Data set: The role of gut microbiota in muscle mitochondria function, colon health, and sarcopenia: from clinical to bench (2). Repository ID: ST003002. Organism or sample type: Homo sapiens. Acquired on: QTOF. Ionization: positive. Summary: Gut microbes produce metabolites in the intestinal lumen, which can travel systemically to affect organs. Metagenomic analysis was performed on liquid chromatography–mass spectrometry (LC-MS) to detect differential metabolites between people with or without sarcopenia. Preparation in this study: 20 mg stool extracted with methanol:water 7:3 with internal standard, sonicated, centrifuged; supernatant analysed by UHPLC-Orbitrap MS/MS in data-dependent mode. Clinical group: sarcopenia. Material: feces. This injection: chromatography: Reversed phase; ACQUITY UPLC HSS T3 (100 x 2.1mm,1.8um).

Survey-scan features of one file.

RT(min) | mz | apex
5.14 | 307.1 | 3.8e4
5.14 | 243.1 | 6.4e3
5.14 | 329.1 | 2.4e3
5.18 | 99.0 | 1.2e4
5.19 | 345.1 | 2.0e4
5.26 | 329.1 | 4.0e4
5.28 | 180.1 | 1.6e4
5.28 | 303.2 | 2.3e3
5.29 | 305.2 | 8.6e3
5.29 | 327.2 | 6.2e3
5.29 | 321.2 | 3.6e3
5.29 | 631.3 | 1.9e3
5.33 | 210.1 | 3.6e3
5.33 | 335.2 | 2.4e3
5.34 | 246.2 | 7.1e3
5.34 | 569.3 | 3.3e3
5.34 | 195.0 | 1.8e3
5.36 | 547.3 | 1.4e5
5.36 | 180.1 | 7.6e3
5.36 | 305.2 | 3.8e3
5.36 | 327.2 | 3.5e3
5.37 | 549.3 | 4.6e4
5.39 | 375.1 | 1.0e4
5.41 | 290.3 | 2.1e3
5.44 | 577.3 | 1.8e3
5.50 | 375.1 | 1.8e5
5.50 | 397.1 | 5.8e3
5.52 | 307.2 | 2.2e3
5.57 | 395.2 | 1.2e4
5.62 | 418.2 | 2.1e3
5.63 | 128.0 | 3.1e3
5.64 | 317.1 | 2.0e3
5.65 | 349.2 | 1.9e3
5.66 | 718.3 | 1.2e4
5.66 | 716.3 | 1.2e4
5.68 | 405.1 | 5.4e3
5.69 | 398.3 | 1.8e3
5.71 | 329.1 | 1.1e4
5.76 | 335.2 | 1.4e4
5.76 | 302.2 | 3.4e3
5.77 | 319.2 | 3.1e3
5.79 | 226.2 | 3.0e3
5.79 | 266.2 | 2.4e3
5.80 | 244.2 | 1.8e3
5.83 | 382.2 | 2.2e3
5.88 | 482.2 | 5.7e3
5.88 | 504.2 | 2.1e3
5.94 | 607.3 | 2.0e3
5.99 | 331.2 | 5.0e3
6.01 | 922.0 | 8.8e4
6.08 | 359.1 | 1.8e5
6.08 | 381.1 | 7.1e3
6.08 | 739.2 | 3.0e3
6.12 | 323.1 | 2.8e3
6.13 | 542.3 | 2.5e3
6.18 | 418.2 | 2.1e3
6.19 | 301.2 | 5.7e4
6.19 | 601.3 | 3.2e3
6.19 | 602.3 | 2.7e3
6.21 | 633.3 | 8.5e3
6.22 | 227.1 | 1.0e5
6.22 | 333.2 | 8.1e4
6.22 | 87.0 | 4.8e4
6.22 | 205.1 | 1.3e4
6.22 | 243.1 | 2.1e3
6.22 | 303.1 | 1.8e3
6.30 | 274.3 | 1.2e5
6.35 | 318.3 | 3.8e4
6.37 | 922.0 | 8.8e4
6.38 | 484.2 | 2.6e3
6.42 | 362.3 | 3.8e3
6.43 | 590.3 | 9.1e3
6.48 | 418.2 | 3.1e4
6.49 | 591.3 | 4.3e4
6.49 | 589.3 | 3.7e4
6.51 | 587.3 | 2.0e3
6.52 | 485.3 | 5.3e3
6.57 | 420.2 | 1.0e4
6.58 | 343.3 | 1.9e3
6.62 | 448.2 | 2.2e3
6.63 | 228.2 | 9.1e3
6.63 | 250.2 | 4.5e3
6.72 | 121.1 | 1.4e4
6.77 | 587.3 | 2.6e3
6.84 | 185.1 | 2.2e3
6.87 | 292.2 | 4.0e4
6.92 | 655.3 | 3.4e3
7.01 | 403.1 | 6.5e3
7.03 | 613.3 | 2.1e3
7.11 | 617.3 | 1.4e4
7.12 | 595.3 | 5.6e4
7.15 | 597.4 | 5.7e3
7.15 | 619.3 | 1.9e3
7.16 | 303.2 | 1.9e3
7.17 | 593.3 | 1.0e5
7.21 | 591.3 | 1.5e5
7.21 | 615.3 | 1.4e4
7.23 | 391.3 | 3.6e3
7.23 | 413.3 | 3.0e3
7.24 | 302.3 | 3.0e4
7.25 | 621.3 | 1.9e3
7.28 | 346.3 | 7.8e3
7.35 | 415.2 | 6.2e3
7.39 | 99.0 | 8.0e3
7.39 | 185.1 | 2.1e3
7.44 | 585.3 | 2.2e3
7.44 | 587.3 | 1.8e3
7.45 | 357.3 | 6.6e3
7.48 | 395.1 | 3.2e3
7.49 | 373.1 | 1.8e4
7.49 | 581.2 | 7.4e3
7.49 | 583.3 | 4.0e3
7.55 | 357.3 | 2.0e3
7.57 | 398.2 | 5.4e4
7.57 | 773.5 | 2.0e4
7.57 | 414.2 | 2.7e3
7.58 | 393.3 | 1.8e5
7.58 | 376.3 | 6.7e4
7.58 | 751.5 | 3.0e3
7.65 | 803.5 | 1.8e5
7.65 | 391.3 | 1.1e5
7.65 | 413.3 | 2.4e4
7.65 | 373.3 | 1.5e4
7.65 | 888.5 | 1.4e4
7.65 | 819.5 | 7.6e3
7.65 | 355.3 | 5.8e3
7.65 | 429.2 | 4.6e3
7.65 | 798.6 | 3.0e4
7.66 | 408.3 | 2.0e3
7.69 | 763.4 | 2.4e3
7.72 | 119.1 | 6.4e3
7.73 | 415.2 | 1.1e5
7.73 | 432.2 | 6.9e4
7.73 | 437.2 | 2.4e4
7.73 | 453.2 | 8.0e3
7.73 | 281.1 | 2.7e3
7.73 | 851.4 | 2.1e3
7.73 | 135.1 | 1.8e3
7.75 | 547.3 | 1.8e3
7.76 | 490.3 | 2.2e3
7.79 | 799.5 | 3.9e4
7.79 | 406.3 | 1.3e4
7.79 | 411.3 | 6.3e3
7.79 | 466.4 | 2.4e3
7.79 | 859.6 | 2.1e3
7.80 | 389.3 | 4.0e3
7.80 | 371.3 | 2.8e3
7.84 | 99.0 | 8.3e3
7.85 | 480.2 | 1.8e3
7.89 | 87.0 | 2.3e3
7.89 | 185.1 | 2.3e3
7.94 | 547.3 | 2.7e3
7.95 | 415.2 | 1.0e4
7.95 | 437.2 | 3.8e3
7.99 | 440.3 | 4.5e3
7.99 | 487.3 | 3.4e3
8.03 | 99.0 | 6.7e3
8.07 | 99.0 | 7.3e3
8.09 | 227.1 | 4.8e3
8.09 | 415.2 | 4.7e3
8.09 | 437.2 | 2.4e3
8.15 | 440.3 | 1.4e4
8.15 | 462.3 | 3.3e3
8.19 | 330.3 | 2.6e4
8.19 | 99.0 | 5.7e3
8.23 | 374.4 | 7.7e3
8.27 | 470.3 | 5.8e4
8.27 | 865.5 | 2.7e3
8.27 | 892.5 | 2.6e3
8.27 | 500.3 | 1.9e3
8.28 | 504.4 | 2.0e3
8.29 | 807.6 | 2.8e5
8.29 | 785.6 | 2.6e5
8.29 | 823.5 | 9.1e3
8.29 | 767.6 | 3.0e3
8.30 | 357.3 | 3.6e4
8.30 | 431.3 | 1.2e4
8.30 | 415.3 | 8.8e3
8.34 | 805.6 | 6.1e3
8.34 | 429.2 | 3.1e3
8.34 | 413.3 | 1.1e4
8.34 | 408.3 | 8.0e3
8.34 | 852.6 | 4.2e3
8.34 | 419.3 | 3.4e3
8.36 | 420.3 | 9.8e3
8.36 | 438.4 | 4.8e3
8.36 | 875.7 | 4.1e3
8.36 | 419.3 | 3.6e3
8.36 | 460.3 | 2.9e3
8.38 | 462.3 | 4.1e3
8.38 | 99.0 | 4.8e3
8.40 | 468.4 | 2.5e3
8.43 | 99.0 | 6.3e3
8.48 | 468.4 | 4.6e3
8.51 | 99.0 | 6.2e3
8.53 | 87.0 | 2.1e3
8.64 | 223.2 | 2.1e4
8.68 | 454.3 | 8.5e3
8.68 | 476.3 | 2.3e3
8.77 | 506.4 | 2.1e4
8.78 | 496.3 | 5.4e3
8.78 | 472.3 | 3.1e3
8.78 | 518.3 | 1.8e3
8.87 | 455.4 | 2.6e3
8.88 | 99.0 | 4.8e3
8.97 | 455.4 | 4.9e4
8.97 | 495.3 | 1.2e4
8.97 | 967.7 | 7.8e3
9.16 | 373.3 | 2.5e3
9.17 | 99.0 | 3.0e3
9.23 | 227.1 | 4.4e3
9.25 | 443.4 | 2.3e3
9.27 | 459.3 | 2.4e3
9.27 | 501.4 | 4.3e3
9.35 | 510.4 | 4.5e3
9.45 | 353.3 | 4.4e3
9.45 | 335.3 | 2.1e3
9.46 | 375.3 | 2.7e3
9.47 | 622.3 | 3.3e3
9.54 | 453.3 | 2.5e3
9.61 | 185.1 | 2.7e3
9.61 | 620.3 | 1.8e3
9.66 | 590.3 | 5.3e3
9.69 | 471.3 | 1.8e4
9.71 | 371.3 | 1.9e3
9.72 | 941.7 | 5.2e3
9.73 | 471.3 | 1.3e5
9.73 | 963.7 | 7.5e4
9.74 | 509.3 | 3.7e3
9.75 | 869.6 | 1.0e4
9.75 | 493.3 | 6.7e3
9.76 | 359.3 | 3.0e3
9.76 | 399.3 | 2.0e3
9.77 | 615.3 | 2.1e3
9.80 | 592.3 | 1.6e4
9.80 | 588.3 | 6.2e3
9.81 | 417.3 | 1.1e4
9.85 | 372.3 | 2.0e3
9.89 | 620.3 | 1.8e3
9.91 | 588.3 | 9.4e3
9.91 | 457.3 | 4.0e3
9.93 | 611.3 | 2.7e3
9.94 | 613.3 | 2.6e3
9.96 | 590.3 | 1.2e4
9.96 | 591.3 | 8.4e3
9.96 | 592.3 | 5.3e4
9.99 | 185.1 | 2.4e3
10.02 | 227.1 | 4.0e3
10.07 | 471.3 | 2.6e3
10.08 | 556.4 | 1.8e3
10.09 | 321.2 | 3.0e3
10.10 | 589.3 | 2.5e3
10.11 | 590.3 | 5.2e4
10.12 | 512.4 | 2.2e3
10.15 | 468.4 | 2.4e3
10.19 | 424.4 | 1.8e3
10.22 | 501.4 | 2.3e3
10.25 | 590.3 | 6.6e4
10.25 | 419.3 | 4.1e3
10.25 | 466.2 | 1.9e3
10.25 | 589.3 | 3.8e3
10.25 | 373.3 | 2.0e3
10.26 | 395.3 | 3.2e3
10.34 | 280.3 | 2.9e3
10.35 | 441.3 | 2.5e3
10.38 | 441.3 | 4.0e3
10.39 | 404.3 | 3.3e3
10.39 | 403.3 | 2.4e3
10.41 | 588.3 | 9.2e3
10.43 | 538.4 | 2.0e3
10.44 | 600.4 | 7.1e3
10.59 | 614.5 | 2.6e3
10.60 | 367.3 | 3.0e3
10.61 | 658.5 | 1.8e3
10.67 | 570.5 | 4.3e3
10.71 | 526.4 | 5.4e3
10.73 | 538.4 | 1.8e4
10.73 | 560.4 | 2.2e3
10.74 | 482.4 | 5.9e3
10.74 | 487.4 | 1.9e3
10.76 | 438.4 | 4.6e3
10.76 | 443.3 | 2.9e3
10.78 | 394.4 | 2.5e3
10.81 | 417.3 | 5.4e3
10.83 | 256.3 | 2.6e3
10.89 | 600.4 | 1.2e4
10.98 | 654.3 | 2.0e3
11.04 | 600.4 | 3.5e3
11.04 | 282.3 | 2.6e4
11.08 | 567.3 | 1.8e3
11.10 | 513.3 | 2.6e3
11.11 | 459.3 | 1.8e3
11.13 | 369.3 | 2.4e3
11.17 | 563.3 | 4.3e3
11.18 | 496.4 | 2.2e3
11.22 | 417.3 | 3.5e3
11.22 | 452.4 | 2.4e3
11.25 | 540.4 | 2.1e3
11.34 | 447.3 | 4.6e3
11.35 | 469.3 | 2.1e3
11.54 | 427.4 | 1.9e4
11.54 | 485.4 | 1.0e4
11.54 | 445.4 | 4.8e3
11.54 | 425.3 | 1.8e3
11.57 | 338.3 | 7.4e3
11.68 | 445.4 | 3.4e3
12.05 | 185.1 | 2.6e3
12.07 | 227.1 | 3.7e3
12.07 | 108.0 | 1.8e3
12.09 | 104.1 | 1.1e4
12.10 | 269.0 | 2.3e4
12.10 | 105.0 | 1.4e4
12.10 | 187.0 | 7.2e3
12.10 | 433.0 | 6.0e3
12.10 | 351.0 | 5.5e3
12.10 | 515.0 | 3.7e3
12.10 | 367.0 | 2.0e3
12.11 | 285.0 | 5.9e3
12.12 | 345.0 | 2.8e3
12.12 | 263.0 | 4.6e3
12.12 | 247.0 | 1.9e3
12.13 | 323.0 | 2.6e3
12.13 | 421.0 | 2.5e3
12.14 | 181.0 | 5.8e3
12.14 | 241.0 | 5.2e3
12.14 | 124.0 | 3.8e3
12.15 | 339.0 | 9.7e3
12.15 | 399.0 | 2.0e3
12.16 | 497.0 | 3.8e3
12.17 | 257.0 | 6.6e4
12.17 | 99.0 | 4.2e4
12.17 | 415.0 | 1.9e4
12.17 | 140.0 | 1.1e4
12.17 | 572.9 | 7.0e3
12.17 | 157.0 | 3.1e3
12.17 | 298.0 | 2.4e3
12.17 | 274.9 | 3.1e3
12.18 | 158.0 | 3.8e3
12.29 | 263.0 | 2.4e3
12.34 | 185.1 | 3.2e3
12.47 | 99.0 | 1.3e4
12.50 | 257.0 | 2.0e3
12.51 | 99.0 | 1.5e4
12.61 | 99.0 | 1.7e4
12.90 | 922.0 | 1.7e5
12.97 | 106.0 | 2.2e3
13.02 | 104.0 | 5.2e3
13.02 | 173.0 | 2.4e3
13.09 | 173.0 | 2.5e3
13.11 | 159.0 | 1.8e3
13.20 | 173.0 | 2.9e3
13.34 | 159.0 | 3.6e3
13.36 | 173.0 | 3.0e3
13.39 | 922.0 | 2.0e5
13.49 | 922.0 | 2.0e5
13.53 | 159.0 | 4.0e3
13.54 | 173.0 | 3.4e3
13.62 | 173.0 | 3.7e3
13.64 | 159.0 | 4.0e3
13.67 | 159.0 | 4.7e3
